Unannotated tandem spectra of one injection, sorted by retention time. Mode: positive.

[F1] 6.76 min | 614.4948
strong (>30%): 415.2541 597.4570 598.4569
medium (5-30%): 133.0873 177.1130 221.1373 265.1682 271.2632 283.2600 315.2892 316.2950 416.2501 599.4622 612.4686

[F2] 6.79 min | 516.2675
strong (>30%): 177.0910
medium (5-30%): 105.0349 178.0960 377.1951 513.3531
weak (<5%): 106.0400 123.0439 167.0293 219.1275 378.1957 417.7564 474.1771 499.2288 514.3499

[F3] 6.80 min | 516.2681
strong (>30%): 177.0914
medium (5-30%): 105.0338 178.0956 377.1965 378.1980 513.3589 514.3589
weak (<5%): 106.0364 123.0452 133.0844 207.0555 283.2570 321.1750 422.1197

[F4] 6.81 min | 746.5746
strong (>30%): 133.0865 283.2621 729.5352 738.9810
medium (5-30%): 284.2640 315.2847 341.4108 529.3107 547.3287 549.3389 632.7372 730.5430 741.4590 741.9707

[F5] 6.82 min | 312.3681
strong (>30%): 105.0371 111.1151 141.1607 142.0763 147.1181 149.0587 187.1495 189.1675 207.1327 237.1472 277.2528 291.1510 297.2474

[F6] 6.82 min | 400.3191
strong (>30%): 147.0458 157.0127 165.0693 195.1117 226.1667 235.1004 259.1454 267.1928 295.1336 299.1501 304.2340 315.1841 327.1983 366.2993

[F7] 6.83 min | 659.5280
strong (>30%): 641.4816 642.4859
medium (5-30%): 133.0850 177.1129 221.1409 227.2354 265.1673 266.1680 272.2592 283.2646 331.1915 371.2263 459.2775 643.4800

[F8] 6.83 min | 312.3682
strong (>30%): 149.0603
medium (5-30%): 109.0995 111.1213 149.1336 161.0978 161.1313 171.1005 197.1162 212.1760 273.2156 278.1638 293.2205 297.2172 310.2409

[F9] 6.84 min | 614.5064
strong (>30%): 415.2512 597.4551 598.4613
medium (5-30%): 133.0860 177.1118 221.1395 271.2634 283.1728 283.2627 284.2655 309.1854 316.2935 416.2638 599.4600

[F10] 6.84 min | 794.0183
strong (>30%): 283.2627 791.5222 792.0233
medium (5-30%): 133.0848 239.2305 284.2669 327.2086 393.3242 433.3442 752.4521 783.0013 783.5144 790.5945 791.5929

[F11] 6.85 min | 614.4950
strong (>30%): 597.4565 598.4600
medium (5-30%): 131.0679 133.0882 177.1125 221.1383 265.1647 283.2633 309.1918 315.2877 327.1988 371.2292 415.2505 416.2592

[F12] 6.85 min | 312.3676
strong (>30%): 105.0330 109.0998 123.0814 137.1387 149.0605 161.1043 161.1363 220.9054 303.9245

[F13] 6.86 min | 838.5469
strong (>30%): 283.2621 836.0545
medium (5-30%): 133.0850 173.0748 284.2679 331.1674 481.2599 797.4841 818.5465 827.5477 834.6149 835.5505 836.5518 836.6268

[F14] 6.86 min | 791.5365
strong (>30%): 283.2639
medium (5-30%): 133.0867 161.0858 177.1116 239.1502 243.1228 284.2661 285.2708 311.3004 331.1731 337.1068 437.2336 463.2544 783.0014

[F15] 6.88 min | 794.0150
strong (>30%): 283.2630 791.5275 792.0246
medium (5-30%): 133.0854 227.2293 284.2690 311.2989 312.8693 675.4455 783.5295 785.9979 786.4763 790.5844 791.5950

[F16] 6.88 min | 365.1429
strong (>30%): 96.9744 207.1040 275.1942 281.0161 281.2395 285.1338 286.1317 297.1761 315.1840 333.2097 345.2454 347.1579 363.2502 363.2805

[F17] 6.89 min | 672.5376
strong (>30%): 173.1532 231.1950 283.2646 655.4991
medium (5-30%): 115.1128 116.0838 117.0892 133.0863 159.1403 174.1572 233.1730 284.2716 512.9539 656.5065

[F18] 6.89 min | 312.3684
strong (>30%): 312.3638
medium (5-30%): 297.2652
weak (<5%): 111.1172 135.0375 135.1184 143.0805 149.0600 157.0988 191.1799 227.2455 283.0060 288.7203 296.2925 297.2378

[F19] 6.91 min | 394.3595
strong (>30%): 195.1233 377.3268
medium (5-30%): 133.0861 177.1115 183.2095 196.1260 378.3289
weak (<5%): 107.0694 252.1621 271.2644 347.9213 359.7837 379.3366 380.3425

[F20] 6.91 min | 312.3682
strong (>30%): 109.1019 125.1346 128.0627 149.0612 149.0972 187.1439 227.2413 229.0310 237.2206 243.9492 263.2297 273.1794 297.2651 310.2478

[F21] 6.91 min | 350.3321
strong (>30%): 151.0958
medium (5-30%): 91.0532 119.0870 127.1576 133.0867 135.1124 170.0929 183.2093 210.9614 303.1883 331.2555 332.2594 333.2992 348.2931

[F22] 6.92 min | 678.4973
strong (>30%): 283.2636 284.2604 337.1033 365.1372
medium (5-30%): 102.0652 113.0599 133.0878 173.1506 177.1129 200.2407 264.9226 285.2680 606.7862 657.4767

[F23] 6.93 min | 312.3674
strong (>30%): 312.3627
medium (5-30%): 149.0609
weak (<5%): 119.0890 144.1049 159.1212 161.1338 175.1551 213.1666 224.1351 227.1814 255.2021 279.1894 284.7076 294.2325

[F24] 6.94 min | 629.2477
strong (>30%): 108.0826 117.0691 151.0774 164.0822 169.0341 251.1908 254.1424 261.1084 269.2244 283.2595 293.2171 309.2787 508.2995 626.3497

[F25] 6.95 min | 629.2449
strong (>30%): 106.0317 155.0963 166.0874 188.1025 190.1174 223.0678 283.2652 310.2836 311.2924 343.4118 353.2128 531.8655 611.4742 620.1009

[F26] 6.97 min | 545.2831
strong (>30%): 121.0605 123.0483 142.9378 177.1128 297.1793 325.2373 329.2041 337.2682 354.2614 465.3830 489.4849 502.4041 535.6961 543.3397

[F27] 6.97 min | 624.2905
strong (>30%): 105.0336 163.0763
medium (5-30%): 146.0925 164.0797 221.1198 283.2567 295.0889 358.2428 369.1400 371.1395 427.1728 429.0010 510.8123 621.4601

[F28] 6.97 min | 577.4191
strong (>30%): 303.1850 397.3459 398.3493 495.3722 575.4099
medium (5-30%): 123.0459 157.1046 267.1603 285.1764 286.1741 496.3773 497.3696 513.3781 577.4136

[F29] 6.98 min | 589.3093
strong (>30%): 133.0854 142.9380 151.0345 195.0615 239.0937 371.2979 380.3062 425.3154 469.3548 546.3621 569.3688
medium (5-30%): 337.1107 551.3580 587.3938

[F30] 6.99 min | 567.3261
strong (>30%): 487.3589 488.3636
medium (5-30%): 111.1192 133.0872 371.2327 489.3695 546.3604 553.4271 565.3658
weak (<5%): 177.1155 221.1271 387.2010 407.3296 554.4291

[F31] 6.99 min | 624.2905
strong (>30%): 163.0751
medium (5-30%): 105.0340 109.0998 164.0854 165.0820 221.1175 222.1245 227.1573 232.1375 267.1637 273.1826 319.1636 427.1718 622.3771

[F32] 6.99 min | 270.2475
strong (>30%): 229.2151
medium (5-30%): 95.0866 102.0632 103.0770 145.1233 187.1684 193.1945 211.2074 217.1979 230.2182 237.1563 247.2250 248.2297 258.9443

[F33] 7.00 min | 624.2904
strong (>30%): 105.0343 163.0765 221.1193
medium (5-30%): 164.0784 222.1208 283.2687 369.1320 370.1359 427.1762 429.3703 430.3739 608.2442
weak (<5%): 231.1180 607.2589

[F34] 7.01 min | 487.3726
strong (>30%): 95.0847 141.1179 145.9893 159.1163 173.1377 221.1480 260.1584 261.1085 297.1660 359.2260 467.3914 468.3805 469.3336 485.3726

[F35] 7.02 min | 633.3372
strong (>30%): 133.0844 142.9417 177.1118 513.3729 622.9323 625.4069 630.2364 631.2458 631.4452
medium (5-30%): 123.1190 271.1985 287.1568 524.8215 626.4360

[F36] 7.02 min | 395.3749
strong (>30%): 133.0876 195.1237 377.3270
medium (5-30%): 117.0726 121.1031 145.1016 159.1151 177.1113 183.2147 196.1272 199.1508 271.2626 275.2701 378.3280

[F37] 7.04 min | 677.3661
strong (>30%): 337.1062 557.4004 558.3992
medium (5-30%): 221.1419 243.1859 252.1432 309.1394 365.1333 446.8698 577.4183 597.4405 598.5038 631.4100 675.4638

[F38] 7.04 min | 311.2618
strong (>30%): 139.1107 149.0292 155.0868 177.0335 209.0081 273.1104 293.2749 295.2251 309.1287

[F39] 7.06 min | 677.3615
strong (>30%): 195.0607 283.2588 337.1052 338.1096 365.1353 377.2626 557.4039 558.4009 626.9720 675.4673
medium (5-30%): 161.0974 224.1530 590.3801 597.4607

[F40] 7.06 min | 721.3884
strong (>30%): 239.0878 365.1378 601.4256 602.4304 603.4471
medium (5-30%): 111.1151 267.0887 275.1909 296.1728 311.2903 388.2348 491.3125 629.7180 641.4854

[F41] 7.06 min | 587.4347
strong (>30%): 587.4278
medium (5-30%): 102.0682 124.0782 133.0863 166.0875 177.1138 197.1246 283.2636 311.2646 538.7287 548.3604 559.3604 578.9165 579.4011

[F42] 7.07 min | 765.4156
strong (>30%): 175.1473 221.1420 222.0305 272.8313 316.2933 411.3644 506.0654 645.4509 646.4659 664.4634 665.4658 665.4982 744.5309 760.7463

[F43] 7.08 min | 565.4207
strong (>30%): 565.4125
medium (5-30%): 133.0867 249.1533 289.2309 517.3629 551.3397 556.8975 557.3997 557.8975 559.3770 559.8808 562.3317 563.3527
weak (<5%): 514.9149

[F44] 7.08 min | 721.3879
strong (>30%): 721.3779
medium (5-30%): 173.9916 214.1529 311.2895 394.7413 417.7888 521.9994 557.3905 601.4306 602.4260 664.7260 676.1230 676.4643 710.4398

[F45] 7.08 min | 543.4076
strong (>30%): 494.8523 534.8828 534.9208 535.3856 537.3672 541.8408
medium (5-30%): 133.0857 183.0786 227.1306 337.1008 415.8203 510.0097 527.6334 537.8725

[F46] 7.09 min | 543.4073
strong (>30%): 543.4011
medium (5-30%): 133.0847 494.8376 534.8855 535.3861 535.8868 537.3609 537.8629
weak (<5%): 124.0818 144.0763 243.1532 371.7762 482.7919 538.3611

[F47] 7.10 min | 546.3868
strong (>30%): 534.8820 535.3860 537.3588 543.4016 543.8982 544.4068
medium (5-30%): 117.0899 124.0783 133.0880 221.1386 349.7670 428.2812 535.8854 538.3551

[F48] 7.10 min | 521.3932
strong (>30%): 133.0852 512.8702 513.3719 515.3497 515.8553
medium (5-30%): 208.1354 243.1541 359.2109 417.2392 470.3640 472.8233 514.8533 516.3550 518.3490

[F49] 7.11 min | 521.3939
strong (>30%): 512.8704 513.3710 515.3506
medium (5-30%): 102.0680 133.0841 274.1773 295.6958 338.8551 359.2524 398.2844 406.7444 414.3458 513.8717 515.8559

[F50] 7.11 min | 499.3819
strong (>30%): 490.8561 491.3617 493.3331 497.3603
medium (5-30%): 133.0870 177.1113 240.1202 359.2527 384.2360 392.7423 395.2300 481.2601 491.8633 493.8400

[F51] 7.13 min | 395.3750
strong (>30%): 105.0704 111.1155 133.1017 145.1014 147.1165 159.1172 173.1301 213.1639 241.1968 287.2751
medium (5-30%): 143.0853 148.1212 275.2714 297.2515

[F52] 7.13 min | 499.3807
strong (>30%): 490.8599 491.3606 493.3381
medium (5-30%): 320.1947 359.2479 384.2351 392.7478 421.1885 491.8571 492.3382 492.8595 493.8347 494.3497 497.3590

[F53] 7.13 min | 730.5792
strong (>30%): 173.1539 231.1977 311.2996 713.5390
medium (5-30%): 232.1952 249.2053 289.2361 405.3181 483.3730 493.2976 714.5408 715.5482 728.3026 728.4946

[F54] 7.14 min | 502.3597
strong (>30%): 490.8559 491.3551 491.8658 493.3357 499.3718 499.8729
medium (5-30%): 133.0868 352.2535 384.7447 492.3583 493.8369 494.3413 500.3244 500.3691

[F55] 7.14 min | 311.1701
strong (>30%): 135.0441 161.0961
medium (5-30%): 91.0514 105.0703 117.0713 118.0783 139.1460 146.0711 162.0963 177.0551 178.0577 203.1058 255.1002 309.1296

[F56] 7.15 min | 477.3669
strong (>30%): 468.8443 469.3448 471.3230 471.8213
medium (5-30%): 133.0853 177.1107 243.1581 362.2177 370.7359 373.2151 373.7107 460.8321 469.8494 472.3189

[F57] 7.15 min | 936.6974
strong (>30%): 133.0864 219.1185 283.1098 311.2946 347.2580 397.2415 474.8611 498.2355 529.2602 548.2208 878.3671 919.6627 934.6965 935.0836

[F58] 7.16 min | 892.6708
strong (>30%): 117.0928 133.0863 172.1450 177.1103 201.1083 265.1785 285.2782 295.2532 311.2934 312.3088 353.2111 432.0913 875.6234 876.6321

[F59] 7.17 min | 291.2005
strong (>30%): 161.0604 179.0709
medium (5-30%): 103.0537 133.0647 162.0633
weak (<5%): 101.0455 105.0718 129.0411 135.0838 148.0602 178.0618 180.0768 181.0720 289.1261

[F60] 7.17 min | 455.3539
strong (>30%): 340.2100 446.8314 447.3320 449.3130
medium (5-30%): 133.0850 188.1218 245.2273 308.2518 349.2059 351.2009 438.3164 447.8307 448.3351 449.8139

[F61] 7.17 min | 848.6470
strong (>30%): 133.0873 135.0838 161.0557 177.1162 182.0257 285.2773 329.3031 386.2788 680.0421 699.5181 808.0011 831.6005 832.6059 836.2484

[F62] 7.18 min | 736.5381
strong (>30%): 116.1182 133.9884 174.1280 197.0745 205.1461 283.2595 298.1711 311.2968 493.3111 510.2741 534.0876 590.2838 733.5640 734.5899

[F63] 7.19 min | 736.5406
strong (>30%): 173.1547 250.2150 284.2641 389.2513 403.2794 536.3228 552.8671 667.7484 673.0195 723.1396 732.5745 733.5747 733.6379 734.4035

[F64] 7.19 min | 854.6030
strong (>30%): 177.1101 302.0767 331.2168 842.5035 850.6337 851.6354 852.0380 852.5608
medium (5-30%): 123.1234 151.9875 163.9906 178.0641 233.1565 845.4954

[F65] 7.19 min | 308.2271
strong (>30%): 161.0614 161.0974 179.0697
medium (5-30%): 103.0523 109.0669 118.0392 118.0801 133.0642 135.0446 151.1092 162.0690 180.0741 252.1244 293.1798

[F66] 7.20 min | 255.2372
strong (>30%): 121.1012 135.1168 139.1120 149.1320 153.1281 163.1485 181.1599 219.2100 237.2216
medium (5-30%): 109.1015 123.1177 125.0956 167.1439 220.2127

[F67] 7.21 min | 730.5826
strong (>30%): 115.1115 173.1544 174.1552 231.1950
medium (5-30%): 133.0868 233.1705 249.2034 289.2363 311.2961 347.2801 425.3075 451.3016 713.5401 727.4395

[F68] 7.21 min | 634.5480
strong (>30%): 304.2613 353.2668
medium (5-30%): 305.2654 329.2186 354.2694 355.2681
weak (<5%): 116.1074 128.0840 169.0729 243.1484 274.2130 308.1497 311.2916 550.3696

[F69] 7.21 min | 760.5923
strong (>30%): 133.0871 329.3043 743.5508 744.5508
medium (5-30%): 134.0873 177.1084 221.1407 285.2796 311.2906 459.2762 547.3395 744.9758 745.5597 753.5051

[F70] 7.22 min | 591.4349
strong (>30%): 411.3622 412.3661
medium (5-30%): 304.2612 413.3698 429.3736
weak (<5%): 95.0866 145.1015 301.2113 305.2661 430.3696

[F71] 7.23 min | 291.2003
strong (>30%): 161.0600 179.0700
medium (5-30%): 90.0444 105.0686 118.0414 133.0654 162.0630 180.0728
weak (<5%): 89.0391 103.0532 119.0493 134.0686 135.0745 178.0638

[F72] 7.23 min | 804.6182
strong (>30%): 97.1018 107.0846 157.1263 177.1161 181.0612 241.1997 291.7145 666.4287 685.9028 787.5581 795.0126 796.4932 797.0244 797.5453

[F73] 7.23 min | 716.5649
strong (>30%): 699.5235 700.5340
medium (5-30%): 133.0857 173.1508 177.1147 197.2280 233.1738 285.2784 311.2979 327.2076 329.3052 523.4149 701.5315 702.5341

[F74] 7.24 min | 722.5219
strong (>30%): 117.1014 133.0881 134.0943 221.1343 311.2945 312.2985 417.2769 466.2598 507.2757 713.8242 718.5708 719.5584 719.9817 720.5690

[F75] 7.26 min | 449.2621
strong (>30%): 369.2968
medium (5-30%): 105.0697 151.0960 239.1472 294.9629 339.2723 347.3173 355.3028 369.2084 370.2984 393.2534 402.2739 449.2555
weak (<5%): 171.1188

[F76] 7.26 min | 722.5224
strong (>30%): 173.1324 186.1201 229.8141 309.1669 311.2969 312.2970 465.2276 711.4572 712.4523 718.5694 719.5659
medium (5-30%): 117.0950 185.0800 221.1378

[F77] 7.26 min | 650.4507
strong (>30%): 283.2629 311.2933 337.1062
medium (5-30%): 117.0928 133.0870 284.2686 285.2715 338.1072 489.8242 558.2513 641.7458 642.4245 647.4336 648.4383

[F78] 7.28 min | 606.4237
strong (>30%): 283.2636 597.8992
medium (5-30%): 133.0885 137.0620 175.1319 281.2496 284.2673 311.2979 312.2930 337.1004 598.4050 599.6940 600.3807 604.3934

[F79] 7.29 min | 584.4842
strong (>30%): 283.2636 567.4468 568.4510
medium (5-30%): 133.0866 177.1134 221.1390 222.1376 265.1707 284.2677 285.2776 329.3052 371.2248 569.4524 576.3947

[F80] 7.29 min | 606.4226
strong (>30%): 283.2636
medium (5-30%): 100.0507 133.0865 284.2697 311.2926 449.3323 585.8099 597.7139 597.9007 598.4060 598.7137 600.3778 602.7513 603.3895

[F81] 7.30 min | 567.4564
strong (>30%): 283.2646 285.2769
medium (5-30%): 133.0861 177.1133 197.2263 221.1401 265.1616 283.1802 311.2906 371.2334 551.4221 564.8644 565.3705 565.8727

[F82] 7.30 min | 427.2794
strong (>30%): 384.1913
medium (5-30%): 133.0890 148.9566 151.0954 175.1264 219.1451 261.2564 272.0735 296.1672 317.1958 347.3181 385.1952 409.3293 411.1737

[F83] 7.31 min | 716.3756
strong (>30%): 177.0915 377.1979
medium (5-30%): 105.0341 123.0451 133.0850 178.0952 199.1240 311.2941 355.2626 378.1963 577.2990 578.3053 708.9742
weak (<5%): 243.1567

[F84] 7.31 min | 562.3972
strong (>30%): 283.2642
medium (5-30%): 133.0894 284.2670 319.1886 553.8755 554.3779 554.8748 556.3549 556.8536
weak (<5%): 281.1765 337.2047 559.3824 560.2933 560.3842

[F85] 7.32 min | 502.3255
strong (>30%): 112.0873 141.1134
medium (5-30%): 98.0720 118.0933 142.1140 151.1143 209.1407 251.1740 258.2509 287.0779 416.1652 438.1840 458.1948 483.3560

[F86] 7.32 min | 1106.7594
strong (>30%): 283.2633 1106.7430
medium (5-30%): 155.0731 177.1237 284.2648 284.3123 311.2969 367.1983 376.2173 409.2305 745.5357 922.0571 938.1349 940.6043

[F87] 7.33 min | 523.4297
strong (>30%): 133.0865 177.1116 263.2384 283.2626 284.2678 285.2775 327.2030 523.4242
medium (5-30%): 165.1282 178.1120 221.1346 329.3057 521.2175 521.3402

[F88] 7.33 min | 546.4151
strong (>30%): 283.2635
medium (5-30%): 133.0858 140.9885 157.1040 177.1146 284.2679 369.6519 371.2393 526.4168 534.3452 534.8429 535.3414 535.8628 543.4386

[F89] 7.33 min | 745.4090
strong (>30%): 384.1931 385.1968
medium (5-30%): 175.1300 311.2926 313.1933 363.2165 399.1978 402.2061 443.3764 628.4071 690.9422 705.1190 734.4737 741.9733

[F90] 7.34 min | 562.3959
strong (>30%): 283.2639 553.8748 554.3731
medium (5-30%): 121.1023 263.2374 282.2453 284.2699 311.3021 312.2965 554.8846 556.3621 556.8173 556.8538 559.2810

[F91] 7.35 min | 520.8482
strong (>30%): 283.2636 518.3606
medium (5-30%): 99.0442 284.2658 509.8474 510.3484 510.8432 511.3608 512.3282 512.8266 513.3348 518.8603
weak (<5%): 489.3524 517.3393

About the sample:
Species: Homo sapiens
MS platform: maXis
Material: skin swab
Data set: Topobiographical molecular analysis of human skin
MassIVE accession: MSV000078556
